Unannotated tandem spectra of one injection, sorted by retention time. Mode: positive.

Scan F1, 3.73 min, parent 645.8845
89.0588;815  122.0656;116  133.0851;772  177.1128;247  188.1045;225
221.1323;197  232.1318;195  243.1477;177  276.1595;198  626.8779;120
634.8877;461  637.3763;697  637.8738;404  638.3624;205  643.4066;354
643.9142;556  644.0081;236  645.8873;999

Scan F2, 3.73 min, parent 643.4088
87.0454;180  89.0589;999  124.0780;182  133.0858;979  134.0895;116
177.1117;564  188.1019;267  232.1302;205  235.1168;128  276.1611;122
569.3143;147  634.8959;184  635.3929;242  637.3724;570  637.8695;228
641.3331;131  641.8331;156  643.4070;701

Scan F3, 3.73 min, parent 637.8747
89.0590;773  102.0696;118  117.0864;110  133.0836;999  134.0885;112
146.1006;131  155.0959;109  177.1095;582  188.1056;187  221.1388;282
232.1262;174  254.1425;135  276.1576;131  309.1915;159  604.3625;107
634.9034;110  635.4035;148  637.8747;210

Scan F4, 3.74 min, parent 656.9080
89.0584;649  115.0732;148  133.0838;999  134.0866;145  177.1109;277
180.0645;138  188.1003;206  199.1241;141  210.1137;191  221.1373;283
243.1552;338  276.1587;443  451.0415;160  604.3147;145  626.3403;129
654.4001;197  655.3471;741  656.9123;274

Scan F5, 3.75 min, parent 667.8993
89.0591;595  124.0826;136  131.0696;89  133.0854;691  166.0922;152
177.1104;319  199.1229;143  221.1346;129  353.2210;91  397.2433;132
656.9020;183  657.3865;121  659.3975;106  659.8971;201  660.3992;92
665.4226;416  665.9244;265  667.9010;999

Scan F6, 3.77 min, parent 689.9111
89.0570;218  133.0847;577  177.1085;231  210.1173;127  221.1348;91
232.1281;67  274.1886;61  276.1522;61  309.1919;68  678.9244;190
679.4301;82  679.9254;94  681.4041;215  681.8965;142  682.4087;102
687.4355;365  687.9482;243  689.9133;999

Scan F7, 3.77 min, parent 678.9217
89.0587;602  115.0732;134  133.0844;999  144.0823;120  177.1060;174
188.1033;188  221.1325;111  232.1320;185  242.0926;106  265.1647;251
274.1733;174  295.6951;154  326.8160;106  353.2129;117  484.2753;134
675.3956;180  677.3680;559  678.9176;234

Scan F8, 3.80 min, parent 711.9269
89.0582;271  133.0850;512  177.1111;394  188.1014;178  202.1339;115
221.1418;230  254.1435;142  298.1645;181  668.1043;110  696.4984;107
700.9362;134  701.4401;186  701.9339;115  703.4338;131  703.9393;156
709.4457;318  709.9550;443  711.9237;999

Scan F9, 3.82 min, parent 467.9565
89.0586;803  102.0681;311  124.0787;358  133.0849;981  144.0784;180
155.0968;135  166.0875;261  177.1113;999  188.0987;111  215.1263;683
216.1277;97  221.1358;105  252.1660;87  349.1733;87  429.2504;81
435.2534;140  453.2684;225  464.9097;95

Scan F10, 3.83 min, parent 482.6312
89.0582;999  102.0682;424  117.0904;168  124.0817;173  133.0840;806
144.0794;138  146.0930;244  155.1005;253  166.0861;364  177.1098;691
188.1024;196  199.1226;301  215.1288;322  221.1326;131  232.1322;143
243.1522;288  254.1449;182  265.1690;191

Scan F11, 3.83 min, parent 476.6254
80.0551;85  87.0427;163  89.0586;867  102.0659;473  117.0910;62
124.0810;279  133.0850;999  134.0838;69  146.0940;169  155.0968;229
166.0882;76  177.1107;469  178.1135;72  188.0992;62  199.1216;194
210.1153;65  221.1375;147  347.1768;56

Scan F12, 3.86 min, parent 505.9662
87.0418;58  89.0584;517  90.0605;62  102.0678;237  103.0362;59
124.0774;142  133.0846;999  134.0912;92  144.0771;120  146.0966;131
155.0983;129  166.0895;114  177.1099;470  188.0998;50  199.1207;60
221.1365;274  243.1484;116  265.1728;49

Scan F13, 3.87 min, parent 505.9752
80.0522;143  87.0426;171  89.0588;859  102.0669;339  124.0805;366
133.0851;999  134.0881;81  142.0913;59  146.0926;108  155.0981;304
166.0893;119  175.0986;72  177.1116;629  178.1122;57  199.1227;271
221.1354;152  254.1407;68  503.2606;70

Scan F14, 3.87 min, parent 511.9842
80.0558;263  89.0587;999  124.0808;269  133.0842;950  134.0866;200
146.0924;223  151.0638;138  155.0979;162  166.0887;171  177.1129;540
199.1252;309  210.1169;131  215.1283;495  216.1299;281  221.1383;375
265.1581;202  303.1762;187  479.2881;136

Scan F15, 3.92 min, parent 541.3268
80.0530;133  89.0584;785  102.0671;151  124.0805;404  133.0858;999
151.0952;118  155.0977;288  166.0891;172  177.1120;732  210.1137;290
215.1269;946  221.1417;397  254.1449;151  259.1536;238  265.1566;196
281.1010;147  327.1697;124  523.3142;278

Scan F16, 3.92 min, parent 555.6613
89.0579;560  124.0799;324  133.0849;999  146.0901;125  155.0993;115
166.0915;311  168.1078;115  177.1096;398  188.1027;291  199.1227;125
210.1171;236  215.1278;949  216.1294;139  221.1361;173  232.1298;160
367.8746;202  523.3086;120  541.3079;128

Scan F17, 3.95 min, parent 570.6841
87.0426;306  89.0577;830  102.0689;211  103.0371;137  124.0797;285
133.0848;999  144.0772;559  155.0966;314  166.0893;467  168.1054;148
177.1110;691  210.1156;142  232.1352;163  243.1541;366  254.1381;137
265.1615;314  337.1021;137  481.2680;155

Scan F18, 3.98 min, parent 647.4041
89.0588;329  133.0847;146  146.0871;46  165.0779;45  177.1094;76
215.0610;61  215.1279;999  216.1316;94  259.1509;251  303.1813;180
347.2093;67  348.2062;56  611.3636;154  629.3847;96  630.3785;56
643.9670;46  644.0273;72  647.4084;336

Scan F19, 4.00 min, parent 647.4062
87.0415;58  89.0584;211  131.0672;54  133.0866;140  180.0933;42
197.1167;78  215.1266;999  216.1340;114  259.1523;142  303.1834;94
391.2242;46  402.1644;43  429.2961;59  611.3716;128  629.3768;147
630.3753;96  644.0298;46  645.0095;43

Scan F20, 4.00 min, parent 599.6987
89.0573;999  124.0796;159  133.0844;974  135.0983;178  168.1111;181
177.1116;512  178.1184;156  199.1182;309  215.1221;290  221.1387;242
232.1317;194  243.1367;191  265.1658;264  309.1833;159  393.2067;197
403.1163;156  592.3515;226  594.0052;165

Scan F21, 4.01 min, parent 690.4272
89.0589;98  101.0993;70  124.0795;80  125.0951;230  175.0995;68
197.1161;125  215.1276;999  259.1514;122  303.1781;95  347.1986;202
348.2014;73  350.1203;70  391.2290;127  392.2353;79  479.0047;71
591.3771;100  655.3936;150  690.4348;613

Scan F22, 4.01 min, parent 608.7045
80.0531;186  87.0420;260  89.0586;950  124.0789;249  133.0842;495
155.0983;230  168.1090;112  177.1104;999  199.1231;323  210.1196;244
221.1410;465  243.1511;249  254.1478;112  265.1634;194  301.1537;120
525.2982;150  606.3080;120  606.3458;115

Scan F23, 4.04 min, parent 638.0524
89.0579;464  102.0670;168  124.0777;322  133.0831;999  146.0840;168
153.0772;129  155.0986;135  175.0959;164  177.1118;412  199.1245;361
210.1166;297  221.1407;248  243.1460;239  254.1433;193  353.2117;132
362.1938;148  616.3461;190  634.7246;168

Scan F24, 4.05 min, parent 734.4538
133.0844;118  167.0836;40  177.1145;79  215.1272;468  216.1365;62
259.1545;104  288.1820;49  303.1815;80  347.2125;79  419.9840;39
551.3003;45  617.3983;44  638.4288;41  646.7517;41  658.3002;41
677.2615;39  717.4210;81  734.4595;999

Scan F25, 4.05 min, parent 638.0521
87.0457;137  89.0571;280  102.0635;186  124.0784;125  133.0844;999
146.0945;195  162.1247;119  175.0929;280  177.1118;832  186.1202;125
243.1502;110  265.1590;152  335.2119;183  336.8581;131  354.1606;134
369.3267;122  634.7319;113  635.8060;113

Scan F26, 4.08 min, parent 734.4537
133.0900;207  134.0880;91  181.1112;97  197.1188;85  199.1334;94
215.1276;999  216.1291;167  259.1584;145  277.0954;125  303.1844;114
332.9009;88  347.2054;85  391.7047;122  435.2672;105  567.3435;131
610.7893;88  717.4387;97  734.4458;616

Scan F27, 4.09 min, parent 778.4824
117.0925;74  125.0981;96  133.0842;86  177.1066;78  215.1268;608
216.1319;91  259.1538;97  286.1570;54  296.1238;62  303.1772;168
371.0265;53  379.8983;69  567.0674;51  679.4606;51  691.2589;54
758.7920;56  762.4608;77  778.4858;999

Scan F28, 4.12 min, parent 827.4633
89.0594;51  117.0943;76  145.1022;67  149.0164;49  168.1180;61
202.0947;56  208.1372;58  227.9201;53  239.1731;51  252.1185;59
279.2250;63  775.5999;53  823.5399;67  824.4214;99  824.5059;137
824.8508;56  825.1768;56  827.4667;999

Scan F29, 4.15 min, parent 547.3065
78.9867;99  87.0414;97  89.0577;671  102.0669;119  124.0829;145
133.0876;314  155.1002;99  166.0900;187  177.1137;312  207.1306;81
210.1139;149  221.1353;119  353.2189;93  383.1362;81  544.8206;113
545.2903;131  545.3469;115  547.3061;999

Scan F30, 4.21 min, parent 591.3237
89.0580;466  103.0360;309  115.0768;442  133.0871;848  155.0973;242
166.0892;321  177.1067;297  199.1322;242  213.0611;291  235.0662;285
278.1419;260  299.1425;612  300.1409;236  332.1815;260  406.2174;376
466.2274;999  467.2346;654  585.0428;321

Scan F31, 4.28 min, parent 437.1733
131.0686;284  133.0939;341  143.1049;363  179.1517;284  183.1395;363
193.1191;306  235.1374;613  239.1676;295  298.8437;363  317.1377;999
318.1336;545  348.2160;341  359.1772;306  377.1612;920  382.2804;295
383.1008;295  399.3008;318  420.2935;386

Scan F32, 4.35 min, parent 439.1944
115.0751;81  132.0947;60  162.1337;52  175.1501;60  178.1027;67
199.1388;71  205.1200;64  235.1329;183  259.1638;58  311.1498;56
319.1475;65  321.1163;90  374.1354;56  377.1696;62  379.1682;185
419.3138;75  437.1739;144  439.1935;999

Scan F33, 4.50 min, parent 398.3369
131.0042;41  133.1066;36  156.9764;26  167.0789;40  195.0509;32
277.1824;32  292.1871;33  297.1004;29  307.1832;29  315.9807;55
337.1900;39  346.9904;32  352.8657;28  373.9623;27  380.2418;34
382.3055;29  396.3198;31  398.3405;999

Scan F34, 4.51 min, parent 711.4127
81.0668;94  87.0422;223  121.0615;91  175.0748;82  209.0927;120
297.0659;91  401.1610;111  512.2870;100  530.8058;97  534.7610;82
674.3254;82  677.3471;82  699.3926;114  702.4102;155  708.4146;82
709.3405;79  709.3809;120  711.4183;999

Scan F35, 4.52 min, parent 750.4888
124.0820;141  143.1029;444  172.9995;117  265.1628;124  275.1852;117
319.1705;114  391.1910;124  422.1700;110  422.7271;121  441.0002;117
484.7746;141  709.2054;169  733.4661;162  741.0063;114  747.3541;134
747.4205;134  748.4423;114  750.4874;999

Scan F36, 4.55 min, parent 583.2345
143.0827;171  154.0593;113  159.0813;120  173.0853;120  177.1121;168
199.1269;253  203.7857;120  233.8318;116  268.1909;116  287.8260;130
344.6552;120  512.2223;150  523.2102;137  541.3292;181  558.0309;205
580.3785;192  581.3792;123  583.2344;999

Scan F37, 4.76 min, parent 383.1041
87.0440;51  121.0997;46  123.0776;81  142.0714;45  161.1290;76
179.1156;46  185.0348;40  256.0230;48  261.1522;81  297.2266;46
321.1608;90  322.1776;45  323.1599;42  339.1179;66  361.0301;72
366.3168;49  381.1875;999  381.2598;52

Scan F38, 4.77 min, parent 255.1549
111.0789;97  113.9615;84  133.0870;219  215.0364;55  225.1091;64
233.9491;93  236.8643;90  238.1792;61  241.9473;68  253.2390;71
255.1573;999

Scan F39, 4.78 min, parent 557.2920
117.0893;303  134.0886;86  145.0979;110  175.1261;150  190.0958;110
199.1204;145  233.1712;117  277.1537;86  291.2120;126  314.8311;91
435.2268;86  494.2702;95  522.1965;95  541.4002;176  542.3958;153
554.2878;88  555.1188;102  557.2917;999

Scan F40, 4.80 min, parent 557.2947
117.0894;100  134.9138;66  145.1013;66  200.1241;74  213.1147;66
215.1254;78  233.1789;100  243.1488;66  309.2531;96  328.1008;62
330.8454;70  407.3232;72  493.2347;64  541.3424;64  541.3882;68
554.0551;66  555.3438;76  557.2962;999

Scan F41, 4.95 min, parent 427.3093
133.0821;21  171.1368;999  172.1402;127  173.1380;15  409.2778;142
410.2828;45  425.2636;13

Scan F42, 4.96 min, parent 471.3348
89.0582;29  133.0845;28  147.1162;20  171.1369;999  172.1417;114
173.1426;21  177.1119;28  303.2173;11  409.1851;15  453.3042;182
454.3086;62  469.2026;52  471.3351;55

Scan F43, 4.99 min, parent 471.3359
89.0594;35  133.0850;42  171.1371;999  172.1393;118  177.1106;30
303.2201;12  453.3067;173  454.3057;67  455.3083;15  469.2037;18
471.3343;66

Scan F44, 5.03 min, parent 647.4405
89.0585;51  127.1112;12  133.0851;60  171.1369;999  172.1407;106
173.1428;15  177.1101;40  215.1651;11  221.1360;12  303.2142;16
347.2416;12  507.2779;13  585.3895;16  629.4117;218  630.4133;56
631.4147;22  647.4404;270

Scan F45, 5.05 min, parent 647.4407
89.0586;80  133.0849;65  171.1371;999  172.1399;111  173.1413;14
177.1104;39  215.1618;14  221.1359;10  259.1935;10  303.2150;20
629.4112;231  630.4132;63  631.4136;19  647.4406;352

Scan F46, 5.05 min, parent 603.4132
89.0588;70  133.0852;65  134.0873;12  171.1370;999  172.1411;103
173.1420;11  177.1131;28  303.2141;15  463.2527;15  585.3845;154
586.3885;64  587.3939;15  603.4160;187

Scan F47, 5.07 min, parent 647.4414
89.0580;46  133.0851;92  171.1372;999  172.1399;93  177.1105;29
303.2181;12  507.2788;16  629.4087;123  630.4123;38  647.4392;190

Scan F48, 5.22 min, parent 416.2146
91.0548;19  107.0853;22  119.0841;999  120.0881;98  121.0938;15
129.0522;17  133.0632;22  133.0979;15  135.0792;150  136.0822;31
143.0126;11  147.0624;31  221.1510;17  281.1380;37  281.2016;22
299.2169;12  381.3105;12  416.2192;31

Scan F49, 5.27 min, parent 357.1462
118.0708;75  121.0959;68  135.1080;54  145.0990;50  175.1383;60
177.1558;73  237.1430;58  285.2154;50  326.3651;70  331.1900;58
332.1492;42  332.1887;58  337.2527;62  347.2368;56  350.2078;48
355.2687;46  355.3076;50  357.1487;999

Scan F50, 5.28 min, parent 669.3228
109.0992;56  133.0870;94  177.0949;65  219.1398;59  255.1896;58
306.8525;58  321.1525;65  335.1699;55  343.1261;128  355.2607;62
357.1453;999  358.1494;167  359.1495;61  360.2961;79  489.3377;74
571.3434;161  666.6896;56  669.3137;185

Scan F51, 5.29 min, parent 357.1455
99.0758;108  117.0703;53  135.1100;55  143.0483;72  159.0116;74
177.1642;48  200.9176;86  238.2240;67  297.1878;65  317.1633;50
317.7149;50  320.9927;115  327.2174;50  332.1916;98  334.8782;50
337.2582;62  355.2585;65  357.1489;999

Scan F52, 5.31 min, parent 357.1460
83.0847;55  98.9882;46  124.0862;46  147.0818;80  159.0101;46
192.0658;46  192.1405;57  205.8322;46  273.1356;75  297.2440;53
314.1940;82  315.1869;159  322.6888;46  331.2032;62  332.2016;115
333.1882;53  355.2416;82  357.1459;999

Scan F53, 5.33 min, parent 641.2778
93.0528;21  129.0684;27  199.1475;70  200.1527;27  257.1906;38
313.2869;21  323.2581;23  330.2117;31  459.2464;22  461.2745;22
521.2391;77  561.2920;40  579.2806;59  581.2550;155  582.2541;51
638.4083;42  639.2974;532  641.2803;999

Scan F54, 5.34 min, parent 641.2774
139.1029;61  157.0981;55  183.1184;89  199.1494;186  200.1474;84
340.1929;66  459.2441;60  519.2497;100  520.2516;61  521.2371;89
522.2233;76  579.2743;248  581.1959;60  581.2616;319  582.2711;242
639.2438;108  639.3013;622  641.2834;999

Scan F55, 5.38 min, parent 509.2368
131.0831;93  173.0774;71  181.1581;71  205.1193;66  240.1357;73
241.1155;73  312.2992;79  328.7843;73  329.1683;77  341.3816;71
390.1939;73  423.9751;81  447.2617;83  450.2166;81  452.2793;66
474.3356;100  507.2946;77  509.2396;999

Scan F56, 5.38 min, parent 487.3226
131.0859;116  143.0726;72  145.0997;110  151.1116;64  157.0848;68
175.1460;87  181.1082;75  191.1439;73  215.1789;66  233.1854;68
248.1696;81  249.1819;114  265.1871;77  401.6649;83  413.2534;153
426.1404;70  444.1524;130  487.3254;999

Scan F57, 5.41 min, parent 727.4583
131.0854;64  133.0873;56  169.0935;60  199.1263;57  299.2185;50
357.2794;72  413.2603;153  414.2656;69  415.2816;999  416.2830;172
417.2805;56  418.2816;45  433.2906;127  605.2901;47  667.3127;75
703.3164;73  724.3179;115  725.3262;139

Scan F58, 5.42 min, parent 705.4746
135.1168;49  149.1318;31  181.1229;30  213.1686;34  215.1811;78
221.1528;34  226.1677;32  247.1693;40  249.1841;46  337.2503;67
339.2663;45  355.2578;97  356.2703;29  357.1529;42  357.2784;999
358.2833;193  373.2748;134  374.2751;41

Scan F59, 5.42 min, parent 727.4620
249.8071;72  323.2520;118  340.2757;87  358.2847;70  413.2676;270
414.2751;85  415.2353;90  415.2823;999  416.2831;292  417.2845;80
433.2890;314  434.2941;133  605.2866;67  665.3120;79  703.8190;67
723.4518;70  724.4185;178  725.3297;191

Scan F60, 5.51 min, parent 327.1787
77.0080;137  91.0511;82  98.9875;69  107.0877;74  109.0981;55
114.9753;55  118.0732;58  149.1326;58  151.1469;55  153.0039;97
157.1031;69  185.0268;92  207.1868;111  257.1879;63  284.2525;87
285.1594;90  325.1589;121  327.1754;999

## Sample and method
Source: Homo sapiens
Mass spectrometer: maXis
Study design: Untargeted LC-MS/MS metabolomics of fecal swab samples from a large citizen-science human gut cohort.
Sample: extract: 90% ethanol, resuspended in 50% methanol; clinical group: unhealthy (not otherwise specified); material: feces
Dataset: AmericanGut3K dataset
Tags: Fecal
